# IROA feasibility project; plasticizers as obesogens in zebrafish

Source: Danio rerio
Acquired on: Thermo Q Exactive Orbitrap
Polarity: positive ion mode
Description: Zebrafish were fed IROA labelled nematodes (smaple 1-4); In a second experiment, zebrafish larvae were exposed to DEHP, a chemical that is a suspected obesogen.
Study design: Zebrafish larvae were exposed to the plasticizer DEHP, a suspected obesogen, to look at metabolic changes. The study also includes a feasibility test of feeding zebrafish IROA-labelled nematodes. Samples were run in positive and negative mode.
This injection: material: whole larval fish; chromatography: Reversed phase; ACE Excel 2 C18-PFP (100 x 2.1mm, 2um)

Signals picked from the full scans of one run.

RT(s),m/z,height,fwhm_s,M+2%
601,181.825,6.4e4,2,-
601,84.057,5.9e4,3,-
601,152.036,5.5e4,2,-
601,489.081,4.2e4,2,-
601,182.544,4.2e4,1,-
601,91.542,3.7e4,3,-
601,107.049,2.3e5,2,-
601,160.550,1.8e5,2,-
601,201.054,1.7e5,2,-
601,139.018,1.7e5,174,-
601,357.574,1.6e5,2,-
601,91.054,1.1e5,2,-
601,121.065,1.1e5,2,-
601,273.075,1.1e5,2,-
601,118.065,1.1e5,2,-
601,582.234,8.4e4,2,-
601,221.092,7.6e4,3,-
601,164.028,7.5e4,3,-
601,265.082,5.9e4,4,-
601,445.090,5.3e4,2,-
601,277.027,4.9e4,3,-
601,323.054,4.9e4,3,-
601,563.259,3.8e4,2,-
601,131.031,2.0e5,3,-
601,346.069,1.2e5,3,-
601,882.336,1.2e5,2,-
601,501.155,9.5e4,2,-
601,366.085,8.8e4,3,-
601,140.538,7.0e4,2,-
601,441.672,6.5e4,1,-
601,629.204,6.4e4,2,-
601,602.208,5.9e4,2,-
601,168.535,5.4e4,1,-
601,83.517,5.3e4,1,-
601,261.055,4.9e4,3,-
601,377.078,4.5e4,2,-
601,171.037,3.8e4,2,-
601,361.105,1.7e5,4,-
601,150.523,1.6e5,2,-
601,141.518,1.5e5,3,-
601,327.192,1.1e5,3,-
601,402.131,1.0e5,3,-
601,113.036,1.0e5,4,-
601,200.164,7.3e4,9,-
601,143.556,5.7e4,3,-
601,313.175,5.4e4,2,-
601,164.047,4.8e4,2,-
601,221.568,4.1e4,2,-
602,108.536,8.0e4,3,-
602,186.148,5.9e4,11,-
602,169.122,1.8e5,20,-
602,205.097,4.1e4,2,-
602,252.156,1.1e5,2,-
602,388.067,4.4e4,2,-
602,89.507,1.6e5,3,-
602,209.115,6.9e4,5,-
602,73.532,6.5e4,2,-
602,230.174,2.1e5,2,-
602,212.164,1.2e5,2,-
602,90.548,6.0e4,3,-
603,155.107,1.4e5,5,-
603,119.086,5.6e4,7,-
603,133.101,5.5e4,22,-
603,187.133,6.3e4,2,-
603,102.007,8.9e4,4,-
603,109.042,5.6e4,83,-
604,73.532,6.8e4,3,-
604,119.013,3.7e4,42,-
604,162.076,1.7e5,2,-
604,96.526,3.5e4,50,-
604,90.507,6.9e4,2,-
604,349.257,4.2e4,2,-
605,223.169,1.5e5,4,-
605,263.162,1.3e5,3,-
605,216.195,8.3e4,2,-
605,238.177,6.6e4,2,-
605,353.221,6.5e4,2,-
605,195.161,4.8e4,2,-
605,342.263,4.0e4,2,-
605,83.517,7.2e4,9,-
605,237.109,5.6e4,3,-
605,158.190,4.8e4,3,-
605,90.507,6.5e4,3,-
606,307.091,6.3e4,2,-
606,323.145,1.1e5,4,-
606,369.189,4.8e4,9,-
606,339.120,3.9e4,4,-
606,385.182,5.8e4,3,-
607,90.503,7.1e4,14,-
607,90.521,6.6e4,2,-
607,377.185,1.9e5,3,-
607,89.507,1.6e5,3,-
607,255.944,3.8e4,50,-
608,225.112,6.2e4,2,-
608,102.063,5.5e4,3,-
608,255.158,3.8e4,3,-
608,295.152,6.0e4,3,-
608,90.506,6.6e4,4,-
608,94.521,4.0e4,50,-
609,73.532,6.7e4,7,-
